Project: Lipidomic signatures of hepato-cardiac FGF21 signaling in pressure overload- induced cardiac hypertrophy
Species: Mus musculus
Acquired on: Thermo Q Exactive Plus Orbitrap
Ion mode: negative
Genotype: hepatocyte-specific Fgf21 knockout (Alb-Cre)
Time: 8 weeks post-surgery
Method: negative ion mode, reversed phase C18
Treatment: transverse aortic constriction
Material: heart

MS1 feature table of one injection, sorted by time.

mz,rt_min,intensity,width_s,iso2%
359.846,5.09,7.5e4,6,-
228.905,5.09,6.9e4,12,-
244.917,5.09,6.1e4,9,-
860.591,5.11,3.4e5,31,-
719.487,5.11,1.5e5,10,-
212.910,5.11,1.1e5,13,-
283.001,5.11,8.7e4,95,-
182.918,5.11,8.1e4,7,-
209.003,5.11,7.1e4,8,-
816.520,5.11,6.0e4,5,-
338.858,5.13,1.3e5,13,-
198.903,5.13,1.2e5,8,-
183.916,5.13,1.1e5,8,-
227.907,5.13,8.3e4,7,-
197.856,5.13,6.0e4,8,-
199.850,5.14,3.6e5,10,-
245.895,5.14,3.2e5,7,-
244.897,5.14,2.3e5,8,-
216.853,5.14,1.3e5,8,-
226.909,5.14,1.1e5,8,-
840.622,5.14,1.1e5,19,-
217.878,5.14,7.4e4,7,-
240.911,5.14,6.8e4,8,-
202.856,5.14,6.7e4,10,-
818.514,5.14,6.6e4,5,-
274.896,5.14,6.0e4,8,-
828.520,5.15,1.3e5,8,-
808.551,5.15,1.1e5,16,-
789.528,5.15,8.9e4,6,-
864.577,5.15,6.9e4,4,-
156.065,5.15,6.9e4,16,-
985.476,5.15,6.3e4,4,-
765.577,5.16,1.6e5,7,-
547.021,5.16,6.4e4,74,-
240.825,5.18,3.8e5,10,-
201.858,5.18,2.8e5,12,-
242.823,5.18,2.5e5,13,-
245.824,5.18,2.5e5,11,-
248.826,5.18,2.1e5,11,-
334.855,5.18,2.1e5,11,-
258.901,5.18,2.1e5,9,-
333.857,5.18,1.9e5,12,-
198.863,5.18,1.5e5,10,-
895.535,5.18,1.4e5,4,-
335.857,5.18,1.3e5,13,-
236.995,5.18,8.7e4,11,-
304.866,5.18,7.7e4,10,-
356.999,5.18,7.0e4,49,-
267.006,5.18,6.9e4,23,-
247.824,5.18,6.5e4,8,-
178.857,5.19,1.6e5,12,-
243.906,5.19,1.3e5,10,-
219.113,5.19,1.0e5,29,-
243.953,5.19,6.8e4,10,-
225.124,5.19,6.4e4,12,-
259.901,5.19,6.3e4,9,-
182.986,5.19,5.9e4,42,-
243.824,5.20,3.8e5,12,-
336.856,5.20,2.8e5,12,-
210.847,5.20,9.6e4,9,-
201.879,5.20,9.0e4,13,-
1271.748,5.20,7.6e4,5,-
777.472,5.22,2.9e5,5,-
330.857,5.22,1.5e5,15,-
205.877,5.22,1.1e5,16,-
924.577,5.22,1.0e5,5,-
332.856,5.22,9.5e4,13,-
204.878,5.22,7.8e4,13,-
809.554,5.22,7.6e4,16,-
203.877,5.22,6.0e4,10,-
182.860,5.24,2.2e5,8,-
176.858,5.24,1.9e5,5,-
207.878,5.24,1.2e5,12,-
161.912,5.24,1.0e5,23,-
297.146,5.24,6.2e4,15,-
307.002,5.24,5.9e4,15,-
934.440,5.26,3.1e5,7,-
920.440,5.26,2.6e5,6,21
209.849,5.26,1.8e5,6,-
214.851,5.26,1.4e5,6,-
179.856,5.26,1.3e5,9,-
211.849,5.26,1.3e5,7,-
208.848,5.26,1.1e5,6,-
701.584,5.26,1.0e5,15,-
823.523,5.26,9.9e4,10,-
649.032,5.26,7.5e4,16,-
181.856,5.26,7.3e4,8,-
451.002,5.26,7.2e4,39,-
513.019,5.26,7.1e4,14,-
230.988,5.26,6.5e4,13,-
174.860,5.27,3.5e5,9,-
210.848,5.27,2.4e5,5,-
902.428,5.27,2.3e5,6,-
179.859,5.27,2.3e5,8,-
884.439,5.27,2.0e5,5,-
764.524,5.27,1.2e5,11,-
180.855,5.27,1.2e5,8,-
212.997,5.27,1.0e5,26,-
371.015,5.27,9.9e4,23,-
171.019,5.27,9.9e4,17,-
467.034,5.27,9.8e4,10,-
257.005,5.27,9.8e4,52,-
469.030,5.27,9.7e4,35,-
349.013,5.27,9.0e4,24,-
231.931,5.27,7.9e4,9,-
609.038,5.27,7.5e4,31,-
611.034,5.27,7.4e4,46,-
503.016,5.27,7.3e4,4,-
160.973,5.27,7.3e4,21,-
573.057,5.27,7.2e4,11,-
184.858,5.27,7.1e4,7,-
651.048,5.27,6.7e4,12,-
565.012,5.27,6.7e4,18,-
240.990,5.27,6.7e4,27,-
549.038,5.27,6.6e4,7,-
297.244,5.27,6.5e4,12,-
281.005,5.27,6.4e4,9,-
710.651,5.27,6.4e4,24,-
601.031,5.27,6.3e4,10,-
575.015,5.27,6.1e4,10,-
481.333,5.27,5.9e4,15,-
178.858,5.29,3.9e5,6,-
212.849,5.29,2.9e5,7,-
725.642,5.29,2.1e5,13,-
854.495,5.29,2.0e5,8,-
176.858,5.29,1.7e5,5,-
577.032,5.29,1.0e5,10,-
363.029,5.29,9.6e4,6,-
267.010,5.29,9.5e4,4,-
561.037,5.29,8.4e4,42,-
840.532,5.29,7.9e4,10,-
615.046,5.29,7.8e4,7,-
235.145,5.29,7.8e4,48,-
300.992,5.29,7.7e4,22,-
212.845,5.29,7.6e4,7,-
791.507,5.29,7.4e4,9,-
385.011,5.29,7.2e4,26,-
495.028,5.29,7.1e4,41,-
381.020,5.29,7.0e4,12,-
709.032,5.29,6.5e4,13,-
659.036,5.29,6.5e4,21,-
453.018,5.29,6.0e4,29,-
182.855,5.30,2.0e5,8,-
206.850,5.30,1.5e5,9,-
946.455,5.30,1.4e5,6,-
214.846,5.30,1.1e5,10,-
623.054,5.30,7.8e4,12,-
295.001,5.30,7.3e4,28,-
479.034,5.30,6.7e4,43,-
577.049,5.30,6.6e4,9,-
621.038,5.30,6.4e4,32,-
693.038,5.30,6.2e4,22,-
795.518,5.31,2.2e5,7,-
579.028,5.31,7.8e4,49,-
391.002,5.31,7.8e4,16,-
625.050,5.31,7.5e4,60,-
515.015,5.31,7.5e4,28,-
431.016,5.31,7.5e4,4,-
353.024,5.31,7.4e4,36,-
435.027,5.31,7.3e4,15,-
849.544,5.31,6.5e4,11,-
485.024,5.31,6.0e4,59,-
607.059,5.31,6.0e4,22,-
367.021,5.31,5.9e4,10,-
834.566,5.32,2.7e5,12,18
373.011,5.32,9.5e4,10,-
501.036,5.32,7.2e4,16,-
293.178,5.32,5.9e4,31,-
744.498,5.34,1.8e5,6,-
746.614,5.34,1.4e5,4,-
867.551,5.34,1.0e5,9,-
487.020,5.34,8.3e4,61,-
474.286,5.34,7.9e4,19,-
224.997,5.34,7.4e4,41,-
413.026,5.34,7.4e4,13,-
519.027,5.34,7.3e4,27,-
633.038,5.34,6.8e4,9,-
327.007,5.34,6.5e4,7,-
999.490,5.35,9.4e4,10,-
289.012,5.35,9.3e4,56,-
333.018,5.35,7.7e4,11,-
231.005,5.35,6.8e4,67,-
166.890,5.35,6.0e4,4,-
589.032,5.35,6.0e4,28,-
209.003,5.37,7.1e4,32,-
815.562,5.37,7.0e4,16,-
591.028,5.37,6.5e4,6,-
859.535,5.38,2.7e5,6,-
377.025,5.38,6.1e4,5,-
243.906,5.40,1.4e5,7,-
183.916,5.40,7.6e4,4,-
274.896,5.40,6.1e4,5,-
547.058,5.40,6.0e4,57,-
243.824,5.41,3.3e5,5,-
336.856,5.41,2.3e5,6,-
201.858,5.41,2.2e5,7,-
245.824,5.41,1.8e5,7,-
245.004,5.41,7.7e4,37,-
795.559,5.41,7.4e4,4,-
575.052,5.41,6.1e4,18,-
247.824,5.41,6.0e4,6,-
199.850,5.43,3.4e5,6,-
240.825,5.43,3.0e5,7,-
248.826,5.43,1.9e5,6,-
245.895,5.43,1.9e5,6,-
778.569,5.43,1.8e5,6,-
258.901,5.43,1.7e5,8,-
333.857,5.43,1.6e5,7,-
892.547,5.43,1.4e5,4,-
198.863,5.43,1.3e5,5,-
216.853,5.43,1.3e5,6,-
244.897,5.43,1.2e5,5,-
198.903,5.43,6.6e4,4,-
845.428,5.44,3.9e5,6,26
861.423,5.44,9.9e4,6,-
848.426,5.44,9.4e4,5,-
921.384,5.44,8.9e4,3,108
732.564,5.44,7.3e4,4,-
920.385,5.44,6.8e4,6,-
293.180,5.44,6.4e4,10,-
243.953,5.44,6.3e4,6,-
205.877,5.44,6.2e4,5,-
813.528,5.44,6.1e4,3,-
784.514,5.44,6.1e4,9,-
813.491,5.44,6.0e4,3,-
790.539,5.46,2.2e5,8,-
776.525,5.46,9.8e4,6,-
265.011,5.46,8.3e4,82,-
332.998,5.46,6.1e4,28,-
545.025,5.47,6.2e4,21,-
163.888,5.48,6.1e4,37,-
198.941,5.51,3.2e5,13,-
766.540,5.51,2.7e5,9,-
823.625,5.51,7.2e4,29,-
975.491,5.52,2.4e5,10,-
762.601,5.52,2.2e5,52,-
974.492,5.52,1.9e5,8,-
186.998,5.52,9.9e4,89,-
205.009,5.52,6.7e4,15,-
619.022,5.52,5.9e4,47,-
511.040,5.52,5.9e4,92,-
816.533,5.53,1.3e5,11,-
894.549,5.53,1.1e5,10,-
742.633,5.53,8.0e4,26,-
371.015,5.53,7.9e4,20,-
279.233,5.53,6.7e4,5,-
397.031,5.53,6.0e4,41,-
940.538,5.54,2.3e5,8,21
843.552,5.54,2.2e5,10,24
796.514,5.54,1.9e5,7,-
342.855,5.54,1.0e5,22,-
497.024,5.54,8.4e4,8,-
747.610,5.54,8.0e4,21,-
483.009,5.54,7.2e4,58,-
395.015,5.54,6.0e4,27,-
221.129,5.56,1.2e5,69,-
866.535,5.56,1.0e5,7,-
836.524,5.56,9.1e4,8,-
303.007,5.56,7.0e4,4,-
194.988,5.56,6.6e4,30,-
533.042,5.56,6.6e4,30,-
593.043,5.56,6.2e4,12,-
161.884,5.57,3.8e5,7,-
885.551,5.57,1.5e5,7,-
341.858,5.57,7.9e4,21,-
797.518,5.58,9.6e4,8,-
753.472,5.58,6.5e4,4,-
720.498,5.58,6.2e4,12,-
773.525,5.59,1.5e5,8,-
419.033,5.59,8.2e4,60,-
186.112,5.60,1.5e5,82,-
832.551,5.60,9.6e4,11,-
315.008,5.60,6.1e4,46,-
332.998,5.60,6.1e4,8,-
808.515,5.61,1.1e5,9,-
423.008,5.61,7.6e4,71,-
207.878,5.63,9.8e4,10,-
161.912,5.63,6.4e4,10,-
258.901,5.64,2.0e5,11,-
178.858,5.64,1.2e5,14,-
210.848,5.64,6.9e4,12,-
961.454,5.64,6.2e4,6,-
833.554,5.64,5.9e4,10,-
336.856,5.66,3.1e5,11,-
332.856,5.66,1.0e5,10,-
222.999,5.66,8.5e4,15,-
862.434,5.66,7.2e4,5,-
293.180,5.66,6.2e4,13,-
172.097,5.67,3.9e5,22,-
248.826,5.67,2.2e5,11,-
911.438,5.67,1.3e5,7,-
198.863,5.67,1.2e5,10,-
259.001,5.67,9.2e4,19,-
159.978,5.67,8.0e4,50,-
204.878,5.67,7.5e4,10,-
230.988,5.67,6.9e4,6,-
182.855,5.67,6.8e4,9,-
176.858,5.67,6.4e4,11,-
385.031,5.67,6.4e4,20,-
301.866,5.67,6.2e4,6,-
463.022,5.67,6.0e4,41,-
910.440,5.67,5.9e4,5,-
240.825,5.69,3.7e5,11,-
245.824,5.69,2.2e5,11,-
330.857,5.69,1.8e5,10,-
861.588,5.69,1.6e5,14,-
335.857,5.69,1.4e5,11,-
338.858,5.69,1.2e5,10,-
784.551,5.69,8.3e4,8,-
226.994,5.69,8.1e4,79,-
319.002,5.69,6.2e4,17,-
277.011,5.69,6.2e4,15,-
822.530,5.70,3.1e5,10,-
787.540,5.70,1.4e5,5,-
217.878,5.70,1.0e5,8,-
227.906,5.70,8.2e4,10,-
209.849,5.70,7.0e4,13,-
230.988,5.70,6.6e4,3,-
240.911,5.70,6.3e4,9,-
333.857,5.71,1.9e5,11,-
926.593,5.71,1.4e5,6,-
243.906,5.71,1.2e5,11,-
183.916,5.71,1.1e5,11,-
433.012,5.71,7.5e4,102,-
202.856,5.71,7.1e4,11,-
150.888,5.71,6.9e4,13,-
226.909,5.71,6.5e4,12,-
201.879,5.71,6.0e4,11,-
201.858,5.73,2.7e5,11,-
244.897,5.73,2.7e5,10,-
242.823,5.73,2.4e5,11,-
245.895,5.73,2.3e5,11,-
334.855,5.73,1.9e5,11,-
198.903,5.73,1.4e5,7,-
216.853,5.73,1.2e5,11,-
205.877,5.73,9.9e4,5,-
383.015,5.73,8.5e4,15,-
182.861,5.73,7.5e4,12,-
359.846,5.73,7.5e4,11,-
773.535,5.73,7.3e4,7,-
156.065,5.73,7.3e4,29,-
215.845,5.73,6.9e4,10,-
228.905,5.73,6.8e4,12,-
247.824,5.73,6.1e4,9,-
843.593,5.74,4.0e5,42,20
491.342,5.74,1.2e5,5,-
937.455,5.74,8.5e4,5,-
262.995,5.74,8.4e4,47,-
810.566,5.74,7.4e4,9,-
847.535,5.76,2.8e5,6,-
820.551,5.76,2.7e5,6,-
866.593,5.76,2.3e5,5,-
903.597,5.76,9.5e4,7,-
633.037,5.76,6.2e4,13,-
455.014,5.76,6.1e4,27,-
164.894,5.79,3.7e5,18,-
537.329,5.79,1.4e5,5,-
902.593,5.80,1.8e5,8,-
451.039,5.80,6.5e4,21,-
999.491,5.81,2.9e5,18,-
529.031,5.81,7.2e4,25,-
238.932,5.81,6.6e4,11,-
203.940,5.83,3.2e5,15,-
746.615,5.83,2.4e5,7,-
687.546,5.83,2.2e5,12,-
733.503,5.83,1.8e5,14,-
236.930,5.83,1.7e5,25,-
694.482,5.83,1.7e5,7,-
154.973,5.83,1.1e5,5,-
174.887,5.83,5.9e4,20,-
729.472,5.85,3.3e5,5,-
687.534,5.85,2.6e5,6,-
998.491,5.85,2.1e5,12,-
178.887,5.85,2.0e5,13,-
764.514,5.85,1.9e5,7,-
180.972,5.85,1.6e5,11,-
918.548,5.85,1.6e5,16,-
176.886,5.85,1.5e5,17,-
219.878,5.87,4.0e5,12,-
163.886,5.87,3.4e5,13,-
200.939,5.87,3.2e5,23,-
157.884,5.87,2.9e5,12,-
869.556,5.87,1.8e5,10,-
243.077,5.87,1.5e5,12,-
233.930,5.87,1.4e5,20,-
177.888,5.87,1.4e5,11,-
172.888,5.87,1.3e5,12,-
175.888,5.87,1.3e5,19,-
230.931,5.87,1.0e5,39,-
206.972,5.87,9.5e4,16,-
321.018,5.87,8.6e4,14,-
368.999,5.87,7.8e4,15,-
220.877,5.88,3.9e5,13,-
160.885,5.88,3.6e5,8,-
712.493,5.88,2.7e5,6,-
218.877,5.88,2.5e5,12,-
224.880,5.88,2.0e5,14,-
1000.493,5.88,1.8e5,19,-
849.745,5.88,1.3e5,8,-
234.929,5.88,1.2e5,22,-
